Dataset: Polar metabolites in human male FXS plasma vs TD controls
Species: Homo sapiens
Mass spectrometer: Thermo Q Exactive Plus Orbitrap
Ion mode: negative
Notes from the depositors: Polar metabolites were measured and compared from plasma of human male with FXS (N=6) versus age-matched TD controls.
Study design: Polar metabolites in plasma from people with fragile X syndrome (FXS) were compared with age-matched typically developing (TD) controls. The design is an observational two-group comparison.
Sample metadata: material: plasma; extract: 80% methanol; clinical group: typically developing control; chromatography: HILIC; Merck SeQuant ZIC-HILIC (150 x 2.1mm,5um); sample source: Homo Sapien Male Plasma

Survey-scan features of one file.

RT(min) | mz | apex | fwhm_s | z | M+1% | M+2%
7.26 | 167.034 | 1.0e5 | 6 | - | - | -
7.26 | 203.057 | 1.0e5 | 7 | - | - | -
7.26 | 162.030 | 9.5e4 | 7 | - | - | -
7.26 | 177.040 | 9.4e4 | 6 | - | - | -
7.26 | 268.095 | 9.3e4 | 4 | - | - | -
7.26 | 108.032 | 9.2e4 | 7 | - | - | -
7.26 | 222.078 | 9.1e4 | 4 | - | - | -
7.26 | 258.099 | 8.1e4 | 4 | - | - | -
7.26 | 278.116 | 8.1e4 | 4 | - | - | -
7.26 | 180.077 | 7.9e4 | 10 | - | - | -
7.26 | 238.084 | 7.8e4 | 4 | - | - | -
7.26 | 259.095 | 7.7e4 | 4 | - | - | -
7.26 | 132.038 | 7.7e4 | 9 | - | - | -
7.26 | 215.093 | 7.5e4 | 6 | - | - | -
7.26 | 178.072 | 7.3e4 | 7 | - | - | -
7.26 | 252.089 | 6.8e4 | 4 | - | - | -
7.28 | 80.964 | 5.1e5 | 7 | - | - | -
7.28 | 257.819 | 5.0e5 | 4 | - | - | -
7.28 | 255.822 | 4.0e5 | 5 | - | - | -
7.28 | 253.884 | 1.7e5 | 15 | - | - | -
7.28 | 178.814 | 8.9e4 | 10 | - | - | -
7.28 | 330.862 | 5.9e5 | 13 | 1 | 17 | -
7.28 | 259.816 | 1.6e5 | 5 | - | - | -
7.28 | 256.879 | 1.1e5 | 12 | - | - | -
7.30 | 332.860 | 6.7e5 | 11 | 1 | 19 | 14
7.30 | 255.881 | 1.6e5 | 14 | - | - | -
7.30 | 408.839 | 1.2e5 | 10 | 1 | 18 | 98
7.30 | 257.036 | 8.9e4 | 21 | - | - | -
7.30 | 176.817 | 7.3e4 | 10 | - | - | -
7.33 | 91.029 | 7.4e5 | 7 | - | - | -
7.33 | 107.024 | 4.5e5 | 11 | - | - | -
7.33 | 224.979 | 2.4e5 | 6 | - | - | -
7.33 | 142.916 | 2.2e5 | 13 | - | - | -
7.33 | 188.057 | 1.8e5 | 13 | - | - | -
7.33 | 270.927 | 9.7e4 | 7 | - | - | -
7.33 | 135.019 | 9.5e4 | 10 | - | - | -
7.33 | 268.929 | 8.9e4 | 9 | - | - | -
7.33 | 302.683 | 6.1e5 | 7 | - | - | -
7.35 | 256.735 | 6.0e5 | 8 | - | - | -
7.35 | 308.676 | 2.5e5 | 7 | 1 | 5 | 36
7.35 | 300.685 | 1.8e5 | 7 | - | - | -
7.35 | 191.056 | 1.8e5 | 18 | - | - | -
7.35 | 94.976 | 1.6e5 | 17 | - | - | -
7.35 | 222.773 | 1.0e5 | 9 | - | - | -
7.35 | 266.724 | 8.3e4 | 6 | - | - | -
7.35 | 147.029 | 7.7e4 | 7 | - | - | -
7.35 | 153.030 | 7.5e4 | 16 | - | - | -
7.37 | 149.044 | 6.3e5 | 10 | - | - | -
7.37 | 89.036 | 9.4e4 | 10 | - | - | -
7.37 | 164.071 | 6.8e4 | 13 | - | - | -
7.40 | 80.964 | 5.7e5 | 26 | - | - | -
7.40 | 167.028 | 3.3e5 | 9 | - | - | -
7.40 | 173.008 | 2.1e5 | 19 | - | - | -
7.40 | 170.824 | 2.0e5 | 11 | - | - | -
7.40 | 167.090 | 1.1e5 | 11 | - | - | -
7.40 | 219.087 | 1.0e5 | 6 | - | - | -
7.40 | 110.974 | 8.1e4 | 6 | - | - | -
7.40 | 148.062 | 8.0e4 | 7 | - | - | -
7.40 | 97.180 | 7.7e4 | 7 | - | - | -
7.40 | 328.169 | 1.3e5 | 19 | 1 | 35 | 32
7.42 | 131.035 | 7.1e5 | 7 | - | - | -
7.42 | 133.051 | 6.5e5 | 6 | - | - | -
7.42 | 134.894 | 6.4e5 | 24 | - | - | -
7.42 | 178.822 | 2.8e5 | 23 | - | - | -
7.42 | 167.014 | 2.5e5 | 6 | - | - | -
7.42 | 136.891 | 2.3e5 | 21 | - | - | -
7.42 | 170.838 | 2.2e5 | 19 | - | - | -
7.42 | 239.003 | 1.4e5 | 7 | - | - | -
7.42 | 257.939 | 1.4e5 | 8 | - | - | -
7.42 | 135.894 | 1.0e5 | 9 | - | - | -
7.42 | 146.024 | 9.8e4 | 13 | - | - | -
7.42 | 135.066 | 9.6e4 | 6 | - | - | -
7.42 | 177.825 | 6.7e4 | 6 | - | - | -
7.45 | 182.824 | 2.7e5 | 9 | - | - | -
7.45 | 180.826 | 1.7e5 | 7 | - | - | -
7.45 | 184.822 | 1.3e5 | 10 | - | - | -
7.45 | 167.836 | 1.2e5 | 11 | - | - | -
7.45 | 167.031 | 1.1e5 | 6 | - | - | -
7.45 | 180.059 | 8.7e4 | 14 | - | - | -
7.47 | 98.966 | 7.8e5 | 9 | - | - | -
7.47 | 189.087 | 6.8e5 | 11 | - | - | -
7.47 | 136.876 | 3.7e5 | 13 | - | - | -
7.47 | 138.874 | 3.4e5 | 13 | - | - | -
7.47 | 157.036 | 1.9e5 | 10 | - | - | -
7.47 | 130.956 | 1.4e5 | 19 | - | - | -
7.47 | 221.049 | 1.3e5 | 10 | - | - | -
7.47 | 78.958 | 1.1e5 | 7 | - | - | -
7.47 | 277.931 | 9.5e4 | 10 | - | - | -
7.47 | 289.070 | 8.3e4 | 11 | - | - | -
7.47 | 170.904 | 7.8e4 | 6 | - | - | -
7.47 | 338.895 | 7.6e4 | 10 | - | - | -
7.47 | 366.970 | 7.4e4 | 6 | - | - | -
7.47 | 288.916 | 7.3e4 | 11 | - | - | -
7.47 | 363.023 | 6.0e5 | 10 | 1 | 15 | -
7.47 | 296.988 | 2.8e5 | 22 | 1 | 23 | -
7.49 | 294.991 | 5.2e5 | 23 | - | - | -
7.49 | 163.839 | 4.5e5 | 13 | - | - | -
7.49 | 146.866 | 3.8e5 | 13 | - | - | -
7.49 | 212.928 | 2.4e5 | 14 | - | - | -
7.49 | 196.064 | 2.2e5 | 11 | - | - | -
7.49 | 197.022 | 1.9e5 | 14 | - | - | -
7.49 | 255.060 | 1.8e5 | 11 | - | - | -
7.49 | 161.841 | 1.5e5 | 10 | - | - | -
7.49 | 148.863 | 1.5e5 | 11 | - | - | -
7.49 | 140.871 | 1.5e5 | 10 | - | - | -
7.49 | 174.954 | 1.3e5 | 13 | - | - | -
7.49 | 145.097 | 1.2e5 | 7 | - | - | -
7.49 | 97.181 | 7.7e4 | 7 | - | - | -
7.49 | 223.028 | 7.4e4 | 11 | - | - | -
7.49 | 252.941 | 6.6e4 | 7 | - | - | -
7.49 | 291.067 | 6.6e4 | 7 | - | - | -
7.50 | 311.912 | 2.4e5 | 9 | - | - | -
7.52 | 330.919 | 8.5e5 | 9 | 1 | 24 | 51
7.52 | 284.049 | 8.2e5 | 10 | - | - | -
7.52 | 233.924 | 6.6e5 | 7 | 1 | 12 | 9
7.52 | 287.912 | 5.3e5 | 9 | - | - | -
7.52 | 276.932 | 5.2e5 | 10 | - | - | -
7.52 | 336.899 | 5.0e5 | 10 | 1 | 27 | -
7.52 | 165.837 | 4.9e5 | 13 | - | - | -
7.52 | 246.057 | 4.8e5 | 16 | 1 | 10 | 33
7.52 | 144.869 | 4.4e5 | 14 | - | - | -
7.52 | 310.902 | 4.4e5 | 7 | 1 | 18 | 14
7.52 | 234.921 | 4.1e5 | 9 | - | - | -
7.52 | 364.889 | 3.8e5 | 7 | 1 | 21 | 54
7.52 | 292.892 | 3.2e5 | 7 | - | - | -
7.52 | 198.954 | 3.1e5 | 10 | - | - | -
7.52 | 268.901 | 2.7e5 | 10 | - | - | -
7.52 | 289.909 | 2.5e5 | 7 | 1 | 10 | -
7.52 | 346.891 | 2.4e5 | 7 | 1 | 13 | 41
7.52 | 207.068 | 2.1e5 | 10 | - | - | -
7.52 | 255.047 | 2.0e5 | 13 | 1 | 12 | -
7.52 | 145.061 | 1.8e5 | 13 | - | - | -
7.52 | 362.027 | 1.7e5 | 10 | - | - | -
7.52 | 370.869 | 1.6e5 | 7 | 1 | 26 | 17
7.52 | 335.902 | 1.6e5 | 9 | - | - | -
7.52 | 349.070 | 1.6e5 | 11 | 1 | 14 | 33
7.52 | 267.035 | 1.4e5 | 7 | - | - | -
7.52 | 167.833 | 1.4e5 | 10 | - | - | -
7.52 | 171.077 | 1.3e5 | 13 | - | - | -
7.52 | 371.137 | 1.2e5 | 11 | 1 | 11 | -
7.52 | 180.066 | 1.2e5 | 19 | - | - | -
7.52 | 441.000 | 9.7e4 | 9 | - | - | -
7.52 | 396.865 | 9.2e4 | 9 | 1 | 34 | 19
7.52 | 346.879 | 9.0e4 | 7 | - | - | -
7.52 | 150.886 | 8.9e4 | 9 | - | - | -
7.52 | 155.946 | 8.8e4 | 6 | - | - | -
7.52 | 371.009 | 8.2e4 | 7 | 1 | 19 | -
7.52 | 389.019 | 6.9e4 | 9 | - | - | -
7.52 | 329.923 | 2.0e5 | 9 | - | - | -
7.52 | 257.925 | 2.0e5 | 10 | - | - | -
7.52 | 259.921 | 1.5e5 | 9 | 1 | 11 | -
7.52 | 315.905 | 7.9e4 | 9 | - | - | -
7.52 | 510.876 | 6.7e4 | 7 | - | - | -
7.54 | 133.050 | 8.1e5 | 7 | - | - | -
7.54 | 302.066 | 6.4e5 | 15 | 1 | 12 | 33
7.54 | 98.023 | 6.0e5 | 57 | - | - | -
7.54 | 107.024 | 4.9e5 | 11 | - | - | -
7.54 | 95.024 | 4.3e5 | 6 | - | - | -
7.54 | 211.931 | 3.8e5 | 13 | 1 | 15 | -
7.54 | 377.086 | 3.4e5 | 17 | 1 | 14 | 31
7.54 | 152.045 | 2.8e5 | 11 | - | - | -
7.54 | 164.839 | 2.7e5 | 10 | - | - | -
7.54 | 162.841 | 2.6e5 | 11 | - | - | -
7.54 | 160.061 | 2.3e5 | 38 | - | - | -
7.54 | 245.043 | 2.1e5 | 13 | - | - | -
7.54 | 151.061 | 2.0e5 | 4 | - | - | -
7.54 | 140.045 | 2.0e5 | 4 | - | - | -
7.54 | 188.057 | 1.7e5 | 6 | - | - | -
7.54 | 177.040 | 1.5e5 | 16 | - | - | -
7.54 | 84.942 | 1.4e5 | 20 | - | - | -
7.54 | 275.935 | 1.3e5 | 9 | - | - | -
7.54 | 113.034 | 1.3e5 | 23 | - | - | -
7.54 | 159.844 | 1.3e5 | 9 | - | - | -
7.54 | 158.035 | 1.2e5 | 6 | - | - | -
7.54 | 290.906 | 1.1e5 | 7 | - | - | -
7.54 | 270.899 | 1.1e5 | 11 | - | - | -
7.54 | 260.918 | 9.1e4 | 9 | - | - | -
7.54 | 279.039 | 8.0e4 | 14 | - | - | -
7.54 | 295.995 | 7.4e4 | 20 | - | - | -
7.54 | 278.929 | 7.0e4 | 9 | - | - | -
7.54 | 155.045 | 7.0e4 | 7 | - | - | -
7.55 | 286.049 | 1.4e5 | 4 | - | - | -
7.56 | 96.976 | 6.4e5 | 9 | - | - | -
7.56 | 129.031 | 3.8e5 | 51 | - | - | -
7.56 | 275.054 | 1.4e5 | 16 | - | - | -
7.56 | 187.097 | 1.3e5 | 11 | - | - | -
7.56 | 243.062 | 1.0e5 | 17 | - | - | -
7.56 | 177.825 | 9.8e4 | 6 | - | - | -
7.56 | 295.026 | 8.8e4 | 10 | - | - | -
7.56 | 361.091 | 8.1e4 | 13 | - | - | -
7.56 | 277.042 | 7.4e4 | 14 | - | - | -
7.56 | 121.032 | 7.2e4 | 9 | - | - | -
7.57 | 290.088 | 5.5e5 | 6 | 1 | 13 | -
7.57 | 280.104 | 2.0e5 | 9 | 1 | 8 | -
7.59 | 132.867 | 6.6e5 | 23 | - | - | -
7.59 | 175.827 | 6.3e5 | 20 | - | - | -
7.59 | 191.019 | 4.9e5 | 14 | - | - | -
7.59 | 134.864 | 4.0e5 | 23 | - | - | -
7.59 | 105.018 | 2.5e5 | 34 | - | - | -
7.59 | 136.862 | 2.1e5 | 24 | - | - | -
7.59 | 169.833 | 2.0e5 | 21 | - | - | -
7.59 | 250.093 | 1.9e5 | 8 | - | - | -
7.59 | 326.065 | 1.8e5 | 6 | 1 | 12 | 29
7.59 | 146.045 | 1.6e5 | 17 | - | - | -
7.59 | 151.039 | 1.3e5 | 37 | - | - | -
7.59 | 152.883 | 1.2e5 | 6 | - | - | -
7.59 | 258.982 | 1.1e5 | 11 | - | - | -
7.59 | 126.055 | 1.0e5 | 33 | - | - | -
7.59 | 247.040 | 9.2e4 | 11 | - | - | -
7.59 | 135.894 | 9.0e4 | 6 | - | - | -
7.59 | 131.044 | 8.9e4 | 10 | - | - | -
7.59 | 178.826 | 8.8e4 | 20 | - | - | -
7.59 | 319.007 | 2.5e5 | 10 | 1 | 18 | 51
7.59 | 369.121 | 1.9e5 | 9 | 1 | 10 | -
7.61 | 199.804 | 7.0e5 | 10 | - | - | -
7.61 | 164.835 | 3.2e5 | 23 | - | - | -
7.61 | 116.034 | 2.1e5 | 29 | - | - | -
7.61 | 167.836 | 2.1e5 | 9 | - | - | -
7.61 | 201.801 | 1.8e5 | 23 | - | - | -
7.61 | 260.980 | 1.4e5 | 7 | - | - | -
7.61 | 220.776 | 9.5e4 | 6 | - | - | -
7.61 | 266.013 | 6.8e4 | 4 | - | - | -
7.64 | 133.051 | 7.7e5 | 9 | - | - | -
7.64 | 147.067 | 5.4e5 | 13 | - | - | -
7.64 | 124.050 | 5.3e5 | 6 | - | - | -
7.64 | 110.035 | 4.7e5 | 13 | - | - | -
7.64 | 82.040 | 4.7e5 | 13 | - | - | -
7.64 | 71.012 | 4.6e5 | 9 | - | - | -
7.64 | 108.019 | 4.4e5 | 6 | - | - | -
7.64 | 177.077 | 2.9e5 | 11 | - | - | -
7.64 | 116.024 | 2.6e5 | 7 | - | - | -
7.64 | 214.073 | 2.5e5 | 13 | - | - | -
7.64 | 164.046 | 2.1e5 | 10 | - | - | -
7.64 | 138.066 | 2.1e5 | 17 | - | - | -
7.64 | 185.082 | 1.7e5 | 13 | - | - | -
7.64 | 96.055 | 1.7e5 | 11 | - | - | -
7.64 | 161.082 | 1.6e5 | 11 | - | - | -
7.64 | 178.061 | 1.6e5 | 10 | - | - | -
7.64 | 114.018 | 1.6e5 | 13 | - | - | -
7.64 | 183.067 | 1.6e5 | 11 | - | - | -
7.64 | 138.030 | 1.4e5 | 6 | - | - | -
7.64 | 162.077 | 1.4e5 | 10 | - | - | -
7.64 | 138.019 | 1.3e5 | 36 | - | - | -
7.64 | 107.037 | 1.3e5 | 6 | - | - | -
7.64 | 230.068 | 1.1e5 | 13 | - | - | -
7.64 | 137.023 | 9.7e4 | 107 | - | - | -
7.64 | 201.089 | 8.3e4 | 6 | - | - | -
7.64 | 217.072 | 7.6e4 | 7 | - | - | -
7.64 | 102.018 | 7.2e4 | 13 | - | - | -
7.64 | 273.111 | 6.6e4 | 4 | - | - | -
7.66 | 144.056 | 3.6e5 | 7 | - | - | -
7.66 | 146.035 | 2.9e5 | 7 | - | - | -
7.66 | 119.024 | 2.4e5 | 17 | - | - | -
7.66 | 201.077 | 2.1e5 | 7 | - | - | -
7.66 | 123.019 | 2.1e5 | 11 | - | - | -
7.66 | 211.073 | 1.4e5 | 13 | - | - | -
7.66 | 204.089 | 1.3e5 | 10 | - | - | -
7.66 | 111.055 | 1.3e5 | 13 | - | - | -
7.66 | 224.094 | 1.2e5 | 3 | - | - | -
7.66 | 199.062 | 1.2e5 | 9 | - | - | -
7.66 | 223.073 | 1.1e5 | 7 | - | - | -
7.66 | 251.105 | 1.1e5 | 13 | - | - | -
7.66 | 232.083 | 1.1e5 | 14 | - | - | -
7.66 | 94.991 | 9.4e4 | 9 | - | - | -
7.66 | 231.099 | 8.0e4 | 4 | - | - | -
7.66 | 260.115 | 7.3e4 | 4 | - | - | -
7.66 | 240.100 | 6.6e4 | 6 | - | - | -
7.69 | 257.819 | 4.8e5 | 5 | - | - | -
7.69 | 255.822 | 4.4e5 | 5 | - | - | -
7.69 | 259.816 | 1.5e5 | 5 | - | - | -
7.71 | 146.024 | 8.2e4 | 13 | - | - | -
7.71 | 194.939 | 7.2e4 | 9 | - | - | -
7.73 | 91.029 | 4.0e5 | 6 | - | - | -
7.73 | 74.992 | 9.9e4 | 13 | - | - | -
7.73 | 257.034 | 7.9e4 | 9 | - | - | -
7.74 | 239.023 | 1.9e5 | 30 | - | - | -
7.74 | 275.000 | 1.5e5 | 10 | - | - | -
7.74 | 253.915 | 1.4e5 | 5 | - | - | -
7.74 | 251.918 | 9.7e4 | 6 | - | - | -
7.74 | 255.912 | 7.6e4 | 6 | - | - | -
7.76 | 212.020 | 1.8e5 | 9 | - | - | -
7.76 | 94.003 | 7.7e4 | 7 | - | - | -
7.76 | 259.091 | 7.4e4 | 8 | - | - | -
7.78 | 93.033 | 5.6e5 | 14 | - | - | -
7.78 | 308.099 | 2.3e5 | 14 | - | - | -
7.78 | 170.045 | 8.3e4 | 6 | - | - | -
7.78 | 214.932 | 7.5e4 | 7 | - | - | -
7.78 | 166.050 | 7.3e4 | 17 | - | - | -
7.78 | 152.034 | 7.2e4 | 16 | - | - | -
7.78 | 180.077 | 6.8e4 | 6 | - | - | -
7.80 | 130.086 | 8.3e5 | 91 | 1 | 8 | -
7.80 | 80.964 | 6.1e5 | 20 | - | - | -
7.80 | 122.063 | 3.2e5 | 13 | - | - | -
7.80 | 292.016 | 2.5e5 | 11 | - | - | -
7.80 | 205.071 | 2.4e5 | 13 | - | - | -
7.80 | 154.054 | 2.2e5 | 7 | - | - | -
7.80 | 295.102 | 1.6e5 | 9 | 1 | 12 | -
7.80 | 200.053 | 1.1e5 | 7 | - | - | -
7.80 | 353.096 | 8.0e4 | 7 | - | - | -
7.80 | 340.071 | 7.1e4 | 10 | - | - | -
7.80 | 158.126 | 6.7e4 | 6 | - | - | -
7.83 | 154.055 | 3.3e5 | 13 | - | - | -
7.83 | 72.008 | 2.1e5 | 14 | - | - | -
7.83 | 406.005 | 1.3e5 | 13 | - | - | -
7.83 | 154.050 | 1.2e5 | 16 | - | - | -
7.83 | 157.086 | 8.8e4 | 31 | - | - | -
7.83 | 139.021 | 8.4e4 | 13 | - | - | -
7.85 | 176.043 | 4.3e5 | 13 | - | - | -
7.85 | 328.028 | 2.5e5 | 11 | - | - | -
7.85 | 154.067 | 2.3e5 | 9 | - | - | -
7.85 | 143.070 | 1.3e5 | 17 | - | - | -
7.85 | 127.039 | 1.2e5 | 17 | - | - | -
7.85 | 335.129 | 1.2e5 | 14 | - | - | -
7.85 | 156.068 | 7.6e4 | 9 | - | - | -
7.87 | 155.058 | 5.9e5 | 14 | - | - | -
7.87 | 141.018 | 3.4e5 | 6 | - | - | -
7.87 | 235.121 | 1.4e5 | 51 | 1 | 9 | -
7.87 | 74.992 | 1.1e5 | 10 | - | - | -
7.87 | 394.092 | 1.1e5 | 12 | - | - | -
7.87 | 258.062 | 9.5e4 | 10 | - | - | -
7.87 | 302.128 | 9.4e4 | 9 | - | - | -
7.87 | 300.120 | 8.1e4 | 11 | - | - | -
7.88 | 316.115 | 1.2e5 | 17 | 1 | 9 | -
7.90 | 110.071 | 6.7e5 | 16 | - | - | -
7.90 | 91.029 | 6.4e5 | 6 | - | - | -
7.90 | 137.035 | 5.9e5 | 20 | - | - | -
7.90 | 133.050 | 4.3e5 | 14 | - | - | -
7.90 | 196.072 | 4.1e5 | 16 | - | - | -
7.90 | 106.980 | 3.1e5 | 16 | - | - | -
7.90 | 139.983 | 2.7e5 | 16 | - | - | -
7.90 | 210.078 | 1.8e5 | 6 | - | - | -
7.90 | 140.071 | 1.6e5 | 44 | - | - | -
7.90 | 116.024 | 1.4e5 | 6 | - | - | -
7.90 | 193.035 | 1.0e5 | 17 | - | - | -
7.90 | 223.073 | 1.0e5 | 4 | - | - | -
7.90 | 376.082 | 1.0e5 | 16 | - | - | -
7.90 | 164.071 | 9.9e4 | 19 | - | - | -
7.90 | 123.901 | 9.3e4 | 19 | - | - | -
7.90 | 136.039 | 9.1e4 | 31 | - | - | -
7.90 | 100.984 | 8.3e4 | 17 | - | - | -
7.90 | 496.179 | 8.3e4 | 16 | 1 | 20 | -
7.90 | 412.103 | 7.7e4 | 14 | - | - | -
7.92 | 153.030 | 1.9e5 | 13 | - | - | -
7.92 | 180.041 | 1.3e5 | 13 | - | - | -
7.92 | 170.081 | 1.1e5 | 13 | - | - | -
7.92 | 300.040 | 8.1e4 | 43 | - | - | -
7.92 | 208.072 | 7.6e4 | 6 | - | - | -
7.93 | 365.052 | 8.2e4 | 16 | - | - | -
7.94 | 154.069 | 2.5e5 | 6 | - | - | -
7.94 | 110.975 | 2.0e5 | 41 | - | - | -
7.94 | 174.954 | 1.9e5 | 36 | - | - | -
7.94 | 180.033 | 1.3e5 | 7 | - | - | -
7.97 | 82.028 | 7.7e5 | 18 | - | - | -
7.97 | 81.044 | 6.3e5 | 21 | - | - | -
7.97 | 82.040 | 5.0e5 | 14 | - | - | -
7.97 | 169.097 | 4.4e5 | 20 | - | - | -
7.97 | 99.019 | 3.0e5 | 13 | - | - | -
7.97 | 146.071 | 2.2e5 | 13 | - | - | -
7.97 | 108.055 | 2.2e5 | 21 | - | - | -
7.97 | 162.076 | 1.8e5 | 16 | - | - | -
7.97 | 182.056 | 1.7e5 | 14 | - | - | -
7.97 | 171.005 | 1.4e5 | 6 | - | - | -
7.97 | 205.159 | 1.4e5 | 34 | - | - | -
7.97 | 304.016 | 8.5e4 | 10 | - | - | -
7.97 | 180.066 | 7.0e4 | 17 | - | - | -
7.97 | 226.083 | 6.6e4 | 11 | - | - | -
7.99 | 92.024 | 7.8e5 | 14 | - | - | -
7.99 | 130.061 | 5.8e5 | 11 | - | - | -
7.99 | 120.056 | 5.8e5 | 11 | - | - | -
7.99 | 175.061 | 5.4e5 | 18 | - | - | -
7.99 | 108.019 | 5.3e5 | 7 | - | - | -
7.99 | 133.051 | 4.9e5 | 6 | - | - | -
7.99 | 162.066 | 4.3e5 | 9 | - | - | -
7.99 | 173.957 | 3.2e5 | 23 | - | - | -
7.99 | 229.083 | 2.7e5 | 17 | - | - | -
7.99 | 214.073 | 2.1e5 | 13 | - | - | -
7.99 | 116.927 | 1.9e5 | 38 | - | - | -
7.99 | 96.008 | 1.8e5 | 14 | - | - | -
7.99 | 108.044 | 1.7e5 | 48 | - | - | -
7.99 | 164.082 | 1.7e5 | 7 | - | - | -
7.99 | 212.094 | 1.6e5 | 7 | - | - | -
7.99 | 119.060 | 1.6e5 | 9 | - | - | -
7.99 | 155.946 | 1.4e5 | 37 | - | - | -
7.99 | 232.083 | 1.3e5 | 10 | - | - | -
7.99 | 89.013 | 1.2e5 | 7 | - | - | -
7.99 | 185.111 | 1.0e5 | 36 | - | - | -
7.99 | 231.099 | 8.2e4 | 16 | - | - | -
7.99 | 153.016 | 7.3e4 | 6 | - | - | -
7.99 | 250.093 | 7.2e4 | 9 | - | - | -
7.99 | 418.192 | 6.8e4 | 17 | - | - | -
7.99 | 141.066 | 6.6e4 | 6 | - | - | -
7.99 | 266.116 | 6.6e4 | 10 | - | - | -
8.00 | 310.126 | 2.0e5 | 6 | - | - | -
8.02 | 112.050 | 5.1e5 | 14 | - | - | -
8.02 | 124.039 | 4.5e5 | 75 | - | - | -
8.02 | 118.979 | 4.2e5 | 21 | - | - | -
8.02 | 268.104 | 3.9e5 | 10 | - | - | -
8.02 | 123.008 | 2.8e5 | 83 | - | - | -
8.02 | 132.065 | 2.7e5 | 10 | - | - | -
8.02 | 298.990 | 2.5e5 | 17 | - | - | -
